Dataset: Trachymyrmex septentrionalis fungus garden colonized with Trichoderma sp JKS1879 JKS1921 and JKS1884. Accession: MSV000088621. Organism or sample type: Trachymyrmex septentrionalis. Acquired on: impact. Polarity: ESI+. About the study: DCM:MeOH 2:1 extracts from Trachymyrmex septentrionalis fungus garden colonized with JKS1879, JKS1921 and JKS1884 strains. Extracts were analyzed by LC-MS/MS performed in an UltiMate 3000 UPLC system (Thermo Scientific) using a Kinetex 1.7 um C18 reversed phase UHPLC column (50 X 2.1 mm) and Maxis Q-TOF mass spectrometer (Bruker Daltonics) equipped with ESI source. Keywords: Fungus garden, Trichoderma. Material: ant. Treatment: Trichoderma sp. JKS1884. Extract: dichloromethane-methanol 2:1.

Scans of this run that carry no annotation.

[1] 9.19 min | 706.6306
[132.1062,21] / [137.0583,40] / [142.1311,24] / [149.1418,28] /
[238.1427,21] / [245.0650,26] / [325.2641,26] / [340.3909,28] /
[341.3895,34] / [366.3718,38] / [388.3194,32] / [495.2151,22] /
[495.2633,57] / [551.3224,45] / [607.3624,21] / [607.3962,67] /
[608.3990,64] / [663.4465,21] / [664.3961,26] / [664.4802,23] /
[689.6802,21] / [702.4285,42] / [703.3346,28] / [703.4330,192] /
[703.5709,28] / [704.4045,27] / [704.4481,39] / [706.6294,999]

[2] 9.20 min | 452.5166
[187.0378,48] / [200.2381,31] / [256.2989,12] / [282.3155,48] /
[300.3250,614] / [301.3282,93] / [452.5173,999]

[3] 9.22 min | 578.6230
[96.0982,23] / [122.1015,52] / [202.1684,22] / [239.2436,25] /
[254.2630,22] / [267.2706,44] / [268.2693,28] / [268.3067,30] /
[270.3096,41] / [281.2782,35] / [282.2634,34] / [284.3219,28] /
[296.3347,108] / [300.3270,28] / [310.3448,21] / [312.3260,35] /
[324.2855,29] / [324.3671,38] / [327.3418,23] / [328.3564,23] /
[352.3728,22] / [352.4040,43] / [419.2312,20] / [562.6275,48] /
[575.4197,20] / [575.5040,26] / [576.6436,65] / [578.6224,999]

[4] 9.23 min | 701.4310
[119.0900,164] / [129.0590,54] / [147.1072,48] / [173.1183,49] /
[183.1029,52] / [184.0744,73] / [244.2278,46] / [249.1672,54] /
[261.2469,49] / [263.1582,62] / [273.1791,49] / [276.2125,104] /
[276.2687,112] / [282.2787,48] / [301.2149,57] / [305.2431,54] /
[368.9538,55] / [375.2053,50] / [397.1111,48] / [508.5903,59] /
[588.6174,50] / [600.5049,47] / [626.6267,54] / [672.5800,55] /
[697.6365,47] / [698.6175,54] / [699.5219,68] / [701.4316,999]

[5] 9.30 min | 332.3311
[106.0708,121] / [124.0906,69] / [176.1434,56] / [317.3085,125] /
[332.3289,999]

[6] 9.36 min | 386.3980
[267.2669,27] / [268.3000,33] / [282.3163,787] / [283.3189,135] /
[284.2924,31] / [284.3305,970] / [285.3333,194] / [300.3255,999] /
[301.3286,192] / [338.3739,92] / [339.3762,25] / [368.3878,257] /
[369.3892,46] / [386.3980,57]

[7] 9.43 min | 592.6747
[284.3295,11] / [309.3257,24] / [310.3090,121] / [311.3127,26] /
[327.3357,28] / [328.3376,6] / [340.3961,7] / [356.3873,12] /
[590.6566,28] / [592.6732,999]

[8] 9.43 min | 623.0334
[125.9943,48] / [254.9215,43] / [282.2747,46] / [287.9477,49] /
[289.9454,53] / [290.9243,47] / [291.9435,39] / [300.3164,46] /
[309.9510,39] / [329.9571,46] / [331.9543,118] / [333.9467,75] /
[351.9566,76] / [352.9412,50] / [353.9522,78] / [393.9684,234] /
[413.9728,158] / [415.9718,129] / [455.9841,196] / [457.9842,75] /
[475.9934,195] / [477.9880,411] / [478.9848,76] / [540.0071,999] /
[541.0089,94] / [558.0122,313] / [620.7041,336] / [623.0323,931]

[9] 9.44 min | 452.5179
[111.0915,9] / [114.1352,7] / [126.0955,7] / [189.0111,7] /
[200.2400,31] / [203.1866,8] / [204.1519,8] / [252.2755,8] /
[256.2999,7] / [269.3097,7] / [279.1232,7] / [282.3129,61] /
[284.3351,17] / [285.3309,24] / [298.3113,16] / [300.2784,11] /
[300.3258,322] / [301.3288,46] / [310.3296,7] / [338.3719,12] /
[340.3934,14] / [356.3675,12] / [395.1730,8] / [435.3382,8] /
[452.5157,999]

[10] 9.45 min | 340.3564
[95.0911,7] / [96.0925,5] / [97.1035,14] / [98.1011,8] /
[99.1083,7] / [109.1123,7] / [112.1133,8] / [113.1063,6] /
[126.1317,14] / [138.1439,6] / [172.1777,7] / [266.3068,7] /
[270.2848,6] / [280.2975,7] / [284.2968,5] / [296.1640,6] /
[308.3329,10] / [310.3505,5] / [322.3457,146] / [323.1150,6] /
[323.3482,26] / [324.3364,5] / [338.3386,67] / [340.3558,999]

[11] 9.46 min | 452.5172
[99.0519,11] / [125.8681,6] / [140.0301,7] / [149.1380,7] /
[172.1744,8] / [200.2353,26] / [226.8954,8] / [228.2724,7] /
[256.3041,13] / [279.0796,7] / [280.8754,6] / [282.2869,7] /
[282.3176,44] / [284.3259,33] / [285.3364,9] / [300.3248,295] /
[301.3275,46] / [308.8002,6] / [312.3203,7] / [312.3632,8] /
[340.3858,18] / [380.4061,8] / [409.2321,6] / [436.4438,9] /
[450.4948,6] / [452.5173,999]

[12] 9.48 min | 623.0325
[248.9814,39] / [269.9371,77] / [274.9290,48] / [287.9481,67] /
[289.9420,104] / [291.9362,60] / [300.3250,62] / [329.9514,53] /
[331.9533,204] / [351.9600,78] / [353.9508,49] / [373.9608,43] /
[391.9748,63] / [393.9668,262] / [413.9740,142] / [415.9722,105] /
[455.9873,192] / [457.9849,49] / [475.9922,174] / [477.9880,366] /
[478.9824,68] / [494.0048,38] / [540.0051,984] / [541.0026,77] /
[558.0210,337] / [559.0162,57] / [620.7033,364] / [623.0313,999]

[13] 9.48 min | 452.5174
[121.1015,6] / [124.0768,8] / [140.1145,7] / [170.1299,6] /
[172.2050,6] / [187.0389,6] / [200.2366,45] / [226.8921,7] /
[228.2725,9] / [256.2978,15] / [282.3148,50] / [283.3171,21] /
[284.3262,27] / [298.3093,6] / [300.3254,225] / [301.3269,30] /
[308.3312,14] / [310.3499,15] / [312.3607,10] / [341.3875,10] /
[356.3947,15] / [361.2455,6] / [366.4028,8] / [436.4182,6] /
[450.5320,6] / [452.5172,999]

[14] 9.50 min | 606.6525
[125.1443,18] / [154.1259,16] / [165.0545,18] / [209.1128,16] /
[214.2411,14] / [221.1093,15] / [267.2695,39] / [270.3091,15] /
[282.3210,26] / [284.3244,20] / [295.2520,16] / [296.3288,104] /
[297.3318,19] / [298.3460,35] / [311.2996,15] / [323.3320,42] /
[326.3727,17] / [352.3921,107] / [353.4058,19] / [356.3597,17] /
[370.3648,22] / [495.2570,17] / [590.6009,27] / [590.6548,22] /
[591.6710,31] / [604.5309,18] / [604.6444,76] / [606.6530,999]

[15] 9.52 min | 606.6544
[124.0914,17] / [137.1389,21] / [267.2679,60] / [282.2830,23] /
[284.2931,35] / [296.3289,70] / [297.3371,43] / [300.3263,30] /
[323.3318,118] / [324.3293,44] / [328.3651,32] / [340.3529,17] /
[340.3913,35] / [342.3276,17] / [352.3901,67] / [354.3659,28] /
[356.3853,42] / [370.3671,20] / [439.2106,29] / [495.2677,31] /
[496.2673,17] / [590.6196,20] / [590.6635,41] / [591.6412,29] /
[604.5594,19] / [604.6329,47] / [604.6730,35] / [606.6546,999]

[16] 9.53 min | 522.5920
[133.1049,27] / [214.1203,31] / [239.2334,120] / [247.1315,30] /
[254.2410,28] / [256.3087,35] / [257.1039,26] / [258.2844,28] /
[267.2626,72] / [268.2987,121] / [269.2699,42] / [270.3172,71] /
[271.3176,26] / [272.2899,48] / [282.3192,49] / [284.3246,30] /
[296.3257,85] / [300.1346,28] / [300.3239,27] / [311.3521,26] /
[328.3562,121] / [329.3463,31] / [352.3554,34] / [356.3903,30] /
[443.4210,29] / [506.5729,62] / [520.5812,151] / [522.5952,999]

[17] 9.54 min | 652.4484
[282.2880,21] / [327.0813,21] / [383.1389,131] / [384.1560,20] /
[439.2002,460] / [440.2101,67] / [441.2056,23] / [445.2593,41] /
[495.2641,999] / [496.2707,342] / [497.2720,71] / [551.3253,459] /
[552.3331,217] / [553.3343,42] / [607.3176,31] / [607.3856,145] /
[608.3998,139] / [648.7302,27] / [649.7387,58] / [650.6805,22] /
[650.7443,30]

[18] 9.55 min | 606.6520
[267.2712,60] / [270.3152,42] / [284.3304,57] / [296.3298,164] /
[297.3284,31] / [300.3341,33] / [310.3091,50] / [323.3269,114] /
[324.3321,35] / [327.0765,35] / [340.4014,27] / [352.3917,85] /
[353.3904,29] / [356.3854,32] / [383.1346,103] / [439.2010,233] /
[440.2108,68] / [441.2168,33] / [495.2672,399] / [496.2717,113] /
[497.2863,28] / [551.3165,88] / [552.3307,36] / [588.6431,35] /
[590.6359,60] / [604.6348,57] / [604.6752,34] / [606.6575,999]

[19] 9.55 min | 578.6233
[162.0608,27] / [239.2403,69] / [257.2526,25] / [267.2676,40] /
[268.3006,55] / [270.3181,37] / [282.3125,29] / [283.3293,25] /
[295.2966,29] / [296.3349,49] / [300.3262,73] / [301.3392,24] /
[312.3542,22] / [323.3282,60] / [324.3054,33] / [324.3598,136] /
[326.3810,65] / [341.3907,25] / [352.3958,79] / [353.4022,29] /
[356.3958,35] / [391.1882,23] / [562.5491,32] / [562.6190,68] /
[575.3960,22] / [576.4033,39] / [576.6535,112] / [578.6292,999]

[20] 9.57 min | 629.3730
[205.0731,53] / [206.2008,52] / [215.2099,59] / [224.0662,118] /
[224.1274,51] / [249.1089,55] / [289.2610,55] / [299.0587,57] /
[304.0186,52] / [331.1847,70] / [467.3914,53] / [503.3192,56] /
[508.5672,57] / [557.4264,63] / [591.6409,51] / [594.4764,52] /
[627.5067,52] / [629.3713,999]

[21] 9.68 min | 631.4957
[324.2034,23] / [362.1870,50] / [418.2482,254] / [419.2531,43] /
[474.3117,999] / [475.3177,249] / [476.3172,45] / [530.3741,623] /
[531.3778,224] / [532.3841,26] / [586.4380,383] / [587.4407,145] /
[588.4437,30]

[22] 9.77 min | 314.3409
[115.0434,24] / [128.1467,25] / [142.1607,31] / [156.1790,49] /
[170.1904,39] / [184.2071,29] / [212.2399,76] / [226.2522,64] /
[227.2557,50] / [240.2651,43] / [244.2693,44] / [254.2831,49] /
[268.2956,34] / [269.3069,42] / [282.3143,999] / [283.3176,226] /
[284.3185,21] / [314.3410,137]

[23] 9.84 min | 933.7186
[317.2034,186] / [335.2198,383] / [336.2195,115] / [471.3475,114] /
[526.3901,103] / [565.3834,132] / [599.5078,194] / [621.4870,197] /
[653.4711,336] / [680.4902,147] / [693.5058,173] / [694.5216,119] /
[749.5836,109] / [764.5939,360] / [793.5978,177] / [803.6022,155] /
[804.6220,322] / [805.6271,160] / [821.6229,114] / [845.6283,999] /
[846.6324,614] / [847.6289,289] / [915.7038,638] / [916.7165,194] /
[917.7233,108] / [930.2291,174] / [931.2236,262] / [933.7194,606]

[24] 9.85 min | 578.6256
[109.1105,33] / [111.0966,21] / [147.1152,21] / [177.0893,30] /
[219.1079,24] / [266.2800,20] / [267.2746,22] / [268.2969,71] /
[270.3123,25] / [282.3154,32] / [284.2993,29] / [284.3274,54] /
[286.2716,20] / [295.2989,34] / [296.3313,43] / [298.3383,28] /
[300.3256,146] / [310.3530,21] / [324.3637,45] / [326.3789,53] /
[341.3585,20] / [352.3943,68] / [356.3917,24] / [562.6155,23] /
[562.6653,33] / [576.4078,28] / [576.6398,83] / [578.6218,999]

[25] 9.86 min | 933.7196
[247.1326,152] / [317.2066,240] / [335.2216,295] / [485.3608,101] /
[565.3862,205] / [599.5080,83] / [621.4885,147] / [635.4653,95] /
[636.4666,77] / [653.4705,209] / [654.4686,110] / [680.4955,143] /
[681.5001,113] / [693.5068,130] / [764.5851,127] / [765.5961,94] /
[781.5935,114] / [793.6003,99] / [794.5938,132] / [803.6188,112] /
[804.6276,106] / [845.6270,999] / [846.6356,511] / [847.6365,150] /
[915.7053,254] / [916.7085,205] / [917.7156,127] / [933.7183,521]

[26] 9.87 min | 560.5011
[140.0923,87] / [169.1810,82] / [200.1973,92] / [203.1831,80] /
[206.1910,143] / [219.1712,159] / [224.0904,98] / [229.2031,92] /
[234.2231,82] / [284.3418,137] / [312.3500,87] / [328.8315,77] /
[340.4032,92] / [540.5020,77] / [558.4678,124] / [560.5008,999]

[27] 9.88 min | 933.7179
[247.1290,175] / [317.2105,156] / [335.2154,435] / [485.3600,144] /
[565.3878,139] / [599.5038,108] / [621.4879,118] / [622.4838,91] /
[635.4625,260] / [653.4766,340] / [654.4702,124] / [680.4988,238] /
[681.5064,85] / [693.5026,88] / [763.5811,99] / [764.5880,154] /
[765.5930,109] / [781.5949,84] / [793.5914,112] / [803.6146,107] /
[804.6207,150] / [845.6302,999] / [846.6235,599] / [847.6338,171] /
[915.7047,469] / [916.7097,225] / [917.6959,87] / [933.7208,701]

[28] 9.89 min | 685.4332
[187.1468,27] / [260.2313,25] / [378.2661,27] / [573.3106,82] /
[629.3708,161] / [630.3904,70] / [682.7170,25] / [683.6369,26] /
[683.7160,44] / [685.4349,999]

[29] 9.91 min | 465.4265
[181.0814,8] / [212.2411,8] / [225.0494,8] / [228.1294,8] /
[282.3151,14] / [298.2455,12] / [324.3602,8] / [338.3785,37] /
[340.3892,15] / [347.2818,8] / [356.3918,25] / [368.3946,13] /
[465.4257,999]

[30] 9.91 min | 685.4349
[149.1264,36] / [262.2499,56] / [308.1399,30] / [340.3954,33] /
[361.2568,31] / [408.3335,31] / [423.2086,36] / [441.2204,29] /
[504.5869,30] / [573.2668,29] / [611.0024,31] / [629.3698,121] /
[630.3698,125] / [685.4342,999]

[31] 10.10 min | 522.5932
[125.1379,25] / [166.1279,27] / [179.0691,22] / [180.1843,30] /
[212.2469,26] / [239.2393,47] / [251.0968,27] / [256.3000,46] /
[267.2673,52] / [268.2989,103] / [270.2758,33] / [270.3166,49] /
[281.1275,23] / [282.3187,36] / [284.3307,59] / [296.3281,124] /
[297.3324,60] / [328.3592,110] / [352.3500,79] / [352.3959,49] /
[356.3712,27] / [371.3730,28] / [462.4605,27] / [505.5029,23] /
[505.5605,26] / [507.5604,29] / [520.5682,47] / [522.5919,999]

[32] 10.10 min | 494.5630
[109.1094,35] / [110.1088,22] / [119.0909,23] / [123.0392,26] /
[171.0363,23] / [179.1456,22] / [186.2177,22] / [242.2804,54] /
[268.2493,25] / [268.3005,34] / [270.3123,27] / [271.0211,22] /
[282.3075,90] / [284.3300,88] / [298.3274,24] / [300.3262,110] /
[311.1761,24] / [319.2032,26] / [354.3692,31] / [361.0023,27] /
[478.5353,24] / [492.5438,28] / [494.5637,999]

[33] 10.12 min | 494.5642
[109.1102,45] / [136.0582,44] / [139.0381,23] / [156.1407,26] /
[173.1608,26] / [184.1962,38] / [187.0282,27] / [195.1068,25] /
[226.2483,28] / [242.2828,63] / [249.1160,24] / [268.2469,31] /
[282.3168,48] / [283.3191,46] / [284.3400,31] / [285.3386,27] /
[296.3426,23] / [300.3296,62] / [309.8175,23] / [312.3618,41] /
[318.8040,24] / [323.3142,23] / [336.8062,35] / [391.2340,27] /
[491.5335,28] / [492.5477,86] / [494.5627,999]

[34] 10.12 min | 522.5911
[143.0727,22] / [200.2078,25] / [212.2429,38] / [214.1838,21] /
[239.2398,66] / [251.0870,23] / [267.2864,25] / [268.2946,82] /
[270.3196,32] / [273.0652,25] / [282.3124,59] / [284.3241,21] /
[296.3329,136] / [301.3305,21] / [328.3558,92] / [328.3947,31] /
[336.3609,24] / [337.3280,24] / [352.3503,41] / [352.4057,30] /
[356.3904,31] / [458.8269,23] / [506.5553,27] / [519.5735,22] /
[520.5759,139] / [522.5930,999]

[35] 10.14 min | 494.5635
[123.0283,25] / [145.0142,30] / [230.2444,24] / [240.2731,45] /
[242.2847,80] / [258.1814,23] / [268.2955,76] / [282.3141,48] /
[284.1124,22] / [284.3328,62] / [297.3368,21] / [300.3242,136] /
[326.8049,25] / [328.3597,26] / [336.8131,25] / [338.3940,26] /
[340.3916,41] / [350.3320,30] / [367.4060,22] / [381.7866,24] /
[492.5550,69] / [494.5639,999]

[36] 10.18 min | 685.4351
[685.4349,999]

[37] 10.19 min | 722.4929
[439.2010,96] / [440.2057,31] / [495.2661,414] / [496.2692,123] /
[551.3268,398] / [552.3309,160] / [553.3320,39] / [607.3881,304] /
[608.3930,134] / [609.3971,23] / [663.4551,115] / [664.4568,65] /
[685.4365,999] / [686.4398,55]

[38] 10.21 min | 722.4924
[439.2035,57] / [495.2641,331] / [496.2691,105] / [551.3260,371] /
[552.3317,125] / [553.3324,22] / [607.3926,260] / [608.3916,95] /
[609.3961,26] / [663.4523,118] / [664.4551,55] / [685.4345,999] /
[686.4382,68]

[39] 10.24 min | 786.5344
[123.0947,64] / [124.0908,999] / [125.0873,153] / [495.2643,125] /
[496.2667,29] / [551.3282,123] / [552.3365,64] / [607.3932,101] /
[608.3987,34] / [663.4496,60] / [664.4515,37] / [720.6385,28]

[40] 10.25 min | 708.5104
[383.1381,26] / [439.2020,194] / [440.2078,45] / [495.2644,959] /
[496.2680,284] / [497.2705,61] / [551.3265,999] / [552.3313,347] /
[553.3327,75] / [607.3904,766] / [608.3923,304] / [609.3961,75] /
[663.4530,459] / [664.4571,192] / [665.4593,49]

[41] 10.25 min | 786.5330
[122.0997,23] / [123.0951,97] / [124.0909,999] / [125.0895,103] /
[127.0925,25] / [184.0728,30] / [439.2032,21] / [495.2653,121] /
[496.2706,29] / [551.3227,100] / [552.3303,47] / [607.3920,84] /
[608.3987,39] / [663.4518,71] / [720.6514,54]

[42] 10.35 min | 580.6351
[147.1233,40] / [217.2406,37] / [254.2825,43] / [256.3091,51] /
[267.2654,41] / [276.2690,109] / [281.2936,193] / [282.2790,794] /
[283.2813,67] / [284.3311,34] / [295.2966,48] / [296.3338,46] /
[298.3413,40] / [299.3043,261] / [300.3255,238] / [301.3093,52] /
[312.3647,59] / [313.3681,44] / [324.3021,41] / [324.3647,178] /
[326.3763,36] / [328.3603,34] / [352.3886,46] / [537.5177,36] /
[562.5784,44] / [562.6332,36] / [578.6314,857] / [580.6364,999]

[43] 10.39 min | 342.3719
[110.1030,36] / [170.1925,32] / [181.0846,34] / [184.2050,66] /
[206.0108,39] / [240.2651,82] / [254.2872,403] / [255.2850,33] /
[256.2989,31] / [257.3045,33] / [272.2972,261] / [273.2934,70] /
[282.3238,60] / [283.3206,80] / [310.2978,29] / [310.3491,63] /
[340.3908,999]

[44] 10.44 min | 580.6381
[209.0745,30] / [239.2333,34] / [264.2779,30] / [267.2669,47] /
[268.2953,59] / [281.2896,76] / [282.2780,520] / [283.2815,108] /
[283.3239,45] / [284.3284,27] / [295.2951,41] / [296.3322,134] /
[299.3034,136] / [300.3316,215] / [301.3242,102] / [310.3292,43] /
[324.3231,25] / [324.3550,100] / [328.3485,32] / [338.3754,38] /
[340.3900,30] / [352.3916,140] / [354.3690,26] / [368.3820,27] /
[562.5883,47] / [563.6226,68] / [578.6262,999] / [580.6354,939]

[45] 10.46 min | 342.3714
[128.1488,24] / [142.1609,26] / [156.1768,50] / [169.0067,25] /
[170.1978,29] / [218.1200,21] / [226.2504,51] / [240.2694,31] /
[254.2841,999] / [255.2879,185] / [256.2975,96] / [257.3119,27] /
[268.3005,23] / [269.1494,28] / [272.2942,540] / [273.3027,76] /
[274.3180,22] / [282.3165,197] / [283.3209,25] / [296.3330,38] /
[298.3491,39] / [300.3349,44] / [310.3475,152] / [311.3460,49] /
[323.1258,25] / [340.3923,875] / [342.3744,211]

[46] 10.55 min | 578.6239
[97.1086,28] / [239.2367,33] / [242.2807,37] / [256.2652,24] /
[267.2730,119] / [268.2996,81] / [270.3152,33] / [271.3169,28] /
[282.2751,48] / [282.3174,45] / [284.2948,88] / [295.3044,32] /
[296.3295,110] / [298.3056,25] / [300.3251,193] / [301.3316,61] /
[311.3657,29] / [312.3632,64] / [324.3653,68] / [326.3799,79] /
[338.3741,45] / [340.3507,22] / [352.3901,59] / [563.6216,26] /
[575.3821,23] / [576.5406,37] / [576.6393,44] / [578.6249,999]

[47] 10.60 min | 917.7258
[111.0844,59] / [134.0735,37] / [197.1615,35] / [207.1057,43] /
[209.1496,45] / [262.2303,45] / [271.1535,40] / [301.2108,42] /
[319.2239,195] / [351.8213,43] / [360.2407,36] / [425.2008,35] /
[597.4645,47] / [599.5078,80] / [600.5020,37] / [621.4890,62] /
[637.4778,218] / [638.4844,124] / [639.2789,36] / [639.4868,53] /
[833.6157,43] / [915.3459,36] / [915.7264,99] / [916.2015,53] /
[917.7247,999]

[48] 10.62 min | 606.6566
[96.0925,21] / [125.1326,17] / [137.1323,21] / [224.2328,17] /
[267.2660,37] / [268.2751,22] / [270.3131,31] / [284.2937,18] /
[284.3272,40] / [285.3359,23] / [296.3294,82] / [297.3306,38] /
[300.3097,21] / [300.3278,34] / [301.3188,18] / [323.3313,102] /
[326.3458,24] / [327.3752,29] / [328.3507,22] / [352.4041,52] /
[353.3922,20] / [356.3907,49] / [380.7406,18] / [590.6187,19] /
[590.6644,25] / [591.6666,25] / [604.6471,63] / [606.6547,999]

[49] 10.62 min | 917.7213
[137.0963,28] / [163.1137,32] / [173.0854,32] / [226.9588,31] /
[261.2400,31] / [263.2424,30] / [301.2091,28] / [305.1710,31] /
[317.2032,104] / [318.2065,30] / [319.2234,197] / [337.2750,42] /
[599.4897,56] / [635.4598,36] / [637.4790,210] / [638.4748,91] /
[639.4880,34] / [695.4877,30] / [878.7423,33] / [915.7031,113] /
[917.7210,999]

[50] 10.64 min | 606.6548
[108.0601,14] / [123.1117,16] / [125.1383,14] / [167.0977,15] /
[197.0850,15] / [239.2410,24] / [267.2683,87] / [284.2921,38] /
[296.3293,100] / [297.3382,22] / [298.2756,15] / [298.3102,24] /
[300.3152,22] / [301.3314,17] / [323.3231,33] / [324.3353,14] /
[340.3874,20] / [352.3877,52] / [353.3951,31] / [354.3771,24] /
[370.3708,14] / [427.4219,17] / [436.4981,14] / [563.4344,15] /
[590.6633,31] / [604.5168,14] / [604.6334,78] / [606.6558,999]

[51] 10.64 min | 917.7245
[121.1025,20] / [149.0993,22] / [150.1270,22] / [175.1521,22] /
[203.1813,28] / [207.1388,25] / [301.2252,46] / [303.2267,43] /
[317.1927,26] / [318.2509,21] / [319.2195,181] / [320.2374,25] /
[321.2410,38] / [338.2812,32] / [353.2623,30] / [393.2734,21] /
[446.3417,24] / [597.4902,29] / [598.4872,22] / [599.4949,41] /
[600.5068,37] / [621.4727,26] / [637.4830,163] / [638.4913,46] /
[639.4769,22] / [640.4995,26] / [915.7183,133] / [917.7198,999]
